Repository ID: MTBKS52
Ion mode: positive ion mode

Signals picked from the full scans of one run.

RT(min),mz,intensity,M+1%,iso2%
15.09,635.636,2.3e1,-,-
15.09,1011.515,2.1e1,-,-
15.09,680.113,1.8e1,-,-
15.09,661.642,1.8e1,-,-
15.09,494.472,5.4e1,-,-
15.09,546.498,5.3e1,-,-
15.09,602.565,4.4e1,-,-
15.09,539.534,3.1e1,-,-
15.09,579.574,3.0e1,-,-
15.09,664.669,2.9e1,-,-
15.09,470.462,2.4e1,-,-
15.09,456.456,2.0e1,-,-
15.09,1023.475,1.7e1,-,-
15.10,186.981,7.1e1,-,-
15.10,618.594,4.9e1,52,-
15.10,989.527,3.6e1,-,-
15.10,650.664,3.4e1,-,-
15.10,507.466,3.3e1,-,-
15.10,593.572,3.3e1,-,-
15.10,302.976,3.0e1,-,-
15.11,562.534,6.3e1,-,-
15.11,540.537,5.3e1,-,-
15.11,291.270,4.3e1,-,-
15.11,646.632,4.1e1,47,-
15.11,529.241,3.5e1,-,-
15.11,535.502,3.1e1,-,-
15.11,519.467,2.2e1,-,-
15.11,682.117,2.1e1,-,-
15.11,656.621,2.0e1,-,-
15.11,652.679,1.8e1,-,-
15.11,609.177,1.8e1,-,-
15.11,698.656,1.8e1,-,-
15.12,552.547,7.3e1,-,-
15.12,594.589,6.0e1,-,-
15.12,512.511,4.8e1,-,-
15.12,484.483,3.6e1,-,-
15.12,454.434,2.6e1,-,-
15.12,433.239,2.3e1,-,-
15.12,685.119,1.9e1,-,-
15.13,165.991,4.5e1,-,-
15.13,138.975,4.2e1,-,-
15.13,467.276,4.0e1,-,-
15.13,616.582,3.6e1,-,-
15.13,314.279,3.6e1,-,-
15.13,988.525,2.5e1,-,-
15.13,100.961,2.4e1,-,-
15.13,678.699,2.2e1,-,-
15.13,1011.488,2.2e1,-,-
15.13,625.642,1.7e1,-,-
15.14,596.605,5.0e1,-,-
15.14,523.502,3.8e1,-,-
15.14,563.536,3.6e1,-,-
15.14,101.010,3.5e1,-,-
15.14,591.568,3.0e1,-,-
15.14,530.462,2.6e1,-,-
15.14,587.523,2.1e1,-,-
15.14,990.533,2.0e1,-,-
15.14,583.609,1.9e1,-,-
15.14,480.458,4.5e1,-,-
15.14,482.478,4.4e1,-,-
15.14,537.520,4.2e1,-,-
15.14,559.377,3.3e1,-,-
15.14,495.478,2.4e1,-,-
15.14,137.963,2.0e1,-,-
15.15,560.522,6.1e1,50,-
15.15,543.204,3.6e1,-,-
15.15,110.018,3.4e1,-,-
15.15,549.510,2.7e1,-,-
15.15,483.470,2.4e1,-,-
15.15,156.994,2.2e1,-,-
15.16,522.506,7.6e1,-,-
15.16,508.491,6.7e1,-,-
15.16,115.965,6.5e1,-,-
15.16,618.590,5.0e1,-,-
15.16,630.592,4.1e1,-,-
15.16,629.165,1.9e1,-,-
15.16,290.604,1.7e1,-,-
15.16,967.551,1.6e1,-,-
15.17,620.606,5.3e1,-,-
15.17,582.594,5.0e1,-,-
15.17,644.609,3.9e1,-,-
15.17,628.579,3.0e1,53,-
15.17,547.504,2.9e1,-,-
15.17,146.984,2.7e1,-,-
15.17,542.547,2.6e1,-,-
15.17,154.968,1.9e1,-,-
15.18,496.485,7.0e1,-,-
15.18,578.563,6.9e1,-,-
15.18,243.884,5.7e1,-,-
15.18,165.994,4.1e1,-,-
15.18,638.663,3.6e1,-,-
15.18,595.598,3.5e1,-,-
15.18,117.962,3.4e1,-,-
15.18,245.880,3.1e1,-,-
15.18,454.449,2.5e1,-,-
15.18,607.169,2.5e1,-,-
15.18,183.961,2.4e1,-,-
15.18,478.443,2.3e1,-,-
15.18,514.515,2.2e1,-,-
15.18,657.600,1.7e1,-,-
15.19,520.485,6.5e1,-,-
15.19,689.686,1.7e1,-,-
15.20,568.570,5.1e1,-,-
15.20,636.634,5.0e1,-,-
15.20,471.332,3.8e1,-,-
15.20,630.599,3.7e1,-,-
15.20,512.517,5.1e1,-,-
15.20,515.363,4.1e1,-,-
15.20,690.678,2.7e1,-,-
15.21,369.294,7.1e1,-,-
15.21,142.990,5.2e1,-,-
15.21,649.657,2.7e1,-,-
15.21,989.523,2.5e1,-,-
15.21,433.226,2.3e1,-,-
15.21,702.686,2.1e1,-,-
15.21,559.500,1.9e1,-,-
15.21,224.986,1.8e1,-,-
15.21,695.153,1.7e1,-,-
15.22,145.957,6.4e1,-,-
15.22,664.668,3.8e1,-,-
15.22,652.662,3.3e1,-,-
15.22,504.450,3.1e1,-,-
15.22,638.648,3.0e1,-,-
15.22,490.444,2.3e1,-,-
15.22,370.307,2.0e1,-,-
15.23,549.521,4.5e1,-,-
15.23,523.507,3.4e1,-,-
15.23,658.626,3.3e1,-,-
15.23,507.479,2.9e1,-,-
15.23,584.611,2.7e1,-,-
15.23,544.477,2.6e1,-,-
15.23,592.268,2.3e1,-,-
15.24,617.578,3.1e1,-,-
15.24,453.794,3.1e1,-,-
15.24,642.586,3.0e1,-,-
15.24,589.548,2.8e1,-,-
15.24,580.207,2.5e1,-,-
15.24,313.906,2.3e1,-,-
15.25,527.241,9.0e1,-,-
15.25,618.600,6.2e1,-,-
15.25,568.581,5.4e1,-,-
15.25,482.470,5.3e1,-,-
15.25,646.623,4.3e1,-,-
15.25,553.546,4.2e1,-,-
15.25,690.686,2.5e1,-,-
15.25,140.957,2.3e1,-,-
15.25,712.651,1.8e1,-,-
15.25,539.196,8.7e1,-,-
15.25,526.527,7.3e1,55,-
15.25,534.497,6.9e1,-,-
15.25,606.590,6.3e1,49,-
15.25,100.012,6.2e1,-,-
15.25,532.487,5.6e1,-,-
15.25,614.559,3.4e1,-,-
15.25,527.544,2.8e1,-,-
15.25,499.507,2.5e1,-,-
15.25,665.668,2.3e1,-,-
15.25,478.435,1.9e1,-,-
15.26,165.990,3.9e1,-,-
15.26,103.957,2.5e1,-,-
15.26,308.297,2.2e1,-,-
15.26,653.684,1.8e1,-,-
15.27,243.882,5.1e1,22,-
15.27,311.256,4.7e1,-,-
15.27,642.596,4.5e1,51,-
15.27,662.652,4.4e1,-,-
15.27,644.623,4.3e1,-,-
15.27,660.643,4.2e1,-,-
15.27,484.482,3.8e1,-,-
15.27,543.195,3.7e1,-,-
15.27,676.666,3.5e1,-,-
15.27,467.274,3.3e1,-,-
15.27,470.476,2.8e1,-,-
15.27,600.187,2.3e1,-,-
15.27,714.679,1.7e1,-,-
15.28,564.544,8.8e1,-,-
15.28,591.562,4.3e1,-,-
15.28,630.586,4.1e1,-,-
15.28,480.450,3.9e1,-,-
15.28,525.527,3.8e1,-,-
15.28,589.229,2.7e1,129,-
15.28,542.204,2.1e1,-,-
15.28,502.444,1.7e1,-,-
15.28,486.498,1.7e1,-,-
15.29,620.615,6.3e1,-,-
15.29,144.985,6.0e1,-,-
15.29,243.888,5.4e1,-,-
15.29,509.487,3.3e1,-,-
15.29,603.567,3.1e1,-,-
15.29,569.574,2.9e1,-,-
15.30,608.612,6.4e1,-,-
15.30,577.551,5.5e1,-,-
15.30,471.326,4.9e1,-,-
15.30,581.583,3.4e1,-,-
15.30,627.164,2.7e1,-,-
15.30,113.967,1.9e1,-,-
15.31,596.614,5.6e1,-,-
15.31,492.454,4.3e1,-,-
15.31,504.459,2.9e1,-,-
15.31,647.630,2.9e1,-,-
15.31,528.546,2.5e1,-,-
15.31,493.461,2.3e1,-,-
15.31,506.477,5.6e1,-,-
15.31,518.477,4.4e1,-,-
15.31,535.503,3.5e1,-,-
15.31,593.581,3.4e1,-,-
15.31,609.607,3.2e1,-,-
15.31,302.979,2.0e1,-,-
15.31,519.463,1.9e1,-,-
15.31,137.961,1.8e1,-,-
15.32,606.598,7.5e1,-,-
15.32,596.601,5.9e1,-,-
15.32,662.658,5.5e1,-,-
15.32,610.624,5.1e1,-,-
15.32,114.015,3.4e1,-,-
15.32,601.554,2.5e1,-,-
15.32,615.555,2.5e1,-,-
15.33,580.574,7.3e1,-,-
15.33,595.602,4.5e1,-,-
15.33,270.278,4.4e1,-,-
15.33,521.485,2.8e1,-,-
15.33,631.600,2.6e1,-,-
15.33,478.439,2.5e1,-,-
15.33,314.272,2.4e1,-,-
15.33,540.184,2.2e1,-,-
15.33,136.026,1.6e1,-,-
15.34,620.611,6.8e1,-,-
15.34,101.507,4.5e1,-,-
15.34,138.978,4.3e1,-,-
15.34,623.635,3.3e1,-,-
15.34,613.543,2.0e1,-,-
15.34,554.433,1.7e1,-,-
15.35,140.995,8.5e1,-,-
15.35,592.579,8.4e1,-,-
15.35,508.488,7.4e1,-,-
15.35,494.474,5.9e1,41,-
15.35,553.552,5.2e1,-,-
15.35,543.207,3.3e1,-,-
15.35,582.237,2.2e1,-,-
15.35,245.882,1.9e1,-,-
15.35,493.453,1.7e1,-,-
15.36,562.538,8.5e1,-,-
15.36,529.242,7.9e1,-,-
15.36,663.660,2.6e1,-,-
15.36,533.482,2.4e1,-,-
15.36,454.444,2.1e1,-,-
15.36,580.582,7.9e1,-,-
15.36,523.503,4.6e1,-,-
15.36,605.568,3.5e1,-,-
15.36,504.448,3.0e1,-,-
15.36,670.608,2.4e1,-,-
15.36,530.263,2.1e1,-,-
15.37,548.511,8.2e1,-,-
15.37,427.307,6.6e1,31,-
15.37,448.242,2.0e1,-,-
15.37,101.966,1.7e1,-,-
15.38,588.552,6.8e1,54,-
15.38,537.517,4.9e1,-,-
15.38,556.487,2.5e1,-,-
15.38,597.624,2.3e1,-,-
15.38,530.250,2.3e1,-,-
15.38,516.443,2.2e1,-,-
15.39,624.641,6.1e1,-,-
15.39,614.566,4.6e1,-,-
15.39,142.992,4.4e1,-,-
15.39,482.464,4.0e1,-,-
15.39,675.660,2.4e1,-,-
15.39,677.680,1.8e1,-,-
15.40,484.490,4.2e1,-,-
15.40,674.648,4.2e1,-,-
15.40,631.605,3.5e1,-,-
15.40,619.595,3.3e1,-,-
15.40,466.423,2.6e1,-,-
15.40,673.627,2.4e1,-,-
15.40,502.432,2.0e1,-,-
15.40,716.714,1.7e1,-,-
15.41,548.520,8.9e1,-,-
15.41,144.981,6.9e1,-,-
15.41,520.485,6.5e1,-,-
15.41,165.990,4.3e1,-,-
15.41,535.502,3.5e1,-,-
15.41,458.469,1.9e1,-,-
15.41,137.961,1.6e1,-,-
15.42,551.532,6.0e1,-,-
15.42,498.498,5.3e1,-,-
15.42,317.284,4.1e1,-,-
15.42,617.576,3.4e1,-,-
15.42,629.599,2.6e1,-,-
15.42,284.907,2.3e1,-,-
15.42,302.973,1.8e1,-,-
15.42,508.271,8.9e1,22,-
15.42,494.466,5.5e1,-,-
15.42,457.340,3.6e1,-,-
15.42,679.685,2.6e1,-,-
15.42,485.289,2.5e1,-,-
15.42,500.517,2.1e1,-,-
15.43,602.556,6.7e1,-,-
15.43,369.300,4.7e1,-,-
15.43,704.700,3.0e1,-,-
15.44,622.621,7.1e1,-,-
15.44,512.523,6.0e1,-,-
15.44,146.985,3.8e1,-,-
15.44,700.643,2.8e1,-,-
15.44,226.949,1.8e1,-,-
15.44,113.966,1.8e1,-,-
15.45,512.516,6.2e1,44,-
15.45,563.529,5.6e1,-,-
15.45,383.278,5.2e1,-,-
15.45,482.472,4.8e1,-,-
15.45,504.458,3.2e1,-,-
15.45,527.538,3.0e1,-,-
15.45,702.675,2.9e1,-,-
15.45,640.595,2.8e1,-,-
15.45,521.495,2.7e1,-,-
15.45,698.668,2.0e1,-,-
15.45,627.563,1.9e1,-,-
15.45,570.478,1.8e1,-,-
15.46,634.624,7.6e1,-,-
15.46,565.549,5.6e1,-,-
15.46,506.469,5.3e1,-,-
15.46,623.630,4.8e1,-,-
15.46,572.511,4.6e1,-,-
15.46,599.531,2.3e1,-,-
15.47,223.988,6.3e1,-,-
15.47,660.633,5.3e1,-,-
15.47,607.594,5.2e1,-,-
15.47,688.670,4.2e1,54,-
15.47,541.552,3.6e1,-,-
15.47,661.645,3.3e1,-,-
15.47,114.019,2.4e1,-,-
15.47,584.620,2.3e1,-,-
15.47,443.327,2.1e1,-,-
15.47,629.583,1.8e1,-,-
15.47,610.620,6.2e1,-,-
15.48,600.547,5.6e1,-,-
15.48,672.638,3.9e1,-,-
15.48,142.993,3.6e1,-,-
15.48,545.485,2.7e1,-,-
15.48,533.487,2.6e1,-,-
15.48,483.477,1.9e1,-,-
15.49,582.595,7.3e1,-,-
15.49,541.198,5.1e1,-,-
15.49,614.562,5.0e1,-,-
15.49,586.535,4.9e1,59,-
15.49,623.641,3.9e1,-,-
15.49,633.604,3.4e1,-,-
15.49,547.505,3.1e1,-,-
15.49,677.684,2.5e1,-,-
15.49,453.785,2.2e1,-,-
15.49,442.434,1.9e1,-,-
15.49,456.456,1.8e1,-,-
15.49,137.967,1.6e1,-,-
15.50,565.555,5.5e1,-,-
15.50,544.482,3.3e1,-,-
15.50,468.452,2.6e1,-,-
15.50,478.439,2.5e1,-,-
15.50,103.960,1.8e1,-,-
15.51,510.500,8.9e1,-,-
15.51,522.506,8.3e1,-,-
15.51,334.315,7.9e1,-,-
15.51,650.649,6.0e1,-,-
15.51,577.542,4.9e1,-,-
15.51,506.464,4.7e1,-,-
15.51,464.427,2.1e1,-,-
15.52,620.603,8.6e1,-,-
15.52,577.554,4.8e1,-,-
15.52,690.688,4.1e1,44,-
15.52,583.591,3.7e1,-,-
15.52,138.978,3.6e1,-,-
15.52,507.476,2.8e1,-,-
15.52,317.285,2.5e1,-,-
15.53,579.570,5.4e1,-,-
15.53,243.886,4.5e1,-,-
15.53,535.499,4.1e1,-,-
15.53,603.571,3.8e1,-,-
15.53,521.488,3.1e1,-,-
15.53,413.273,3.0e1,-,-
15.53,470.468,2.6e1,-,-
15.53,612.641,2.2e1,-,-
15.53,100.960,2.1e1,-,-
15.53,114.019,2.0e1,-,-
15.53,568.573,7.9e1,-,-
15.53,482.463,4.9e1,-,-
15.53,678.687,4.7e1,-,-
15.53,652.663,4.6e1,-,-
15.53,614.572,4.3e1,-,-
15.53,457.327,4.1e1,-,-
15.53,492.452,3.6e1,46,-
15.53,597.615,3.2e1,-,-
15.53,613.561,3.1e1,-,-
15.53,699.658,1.9e1,-,-
15.53,531.472,1.8e1,-,-
15.54,663.645,3.8e1,-,-
15.54,165.990,3.8e1,-,-
15.54,561.519,3.5e1,-,-
15.54,700.670,3.2e1,-,-
15.55,676.663,5.1e1,-,-
15.55,625.647,3.7e1,-,-
15.55,518.482,3.3e1,-,-
15.56,534.504,8.7e1,-,-
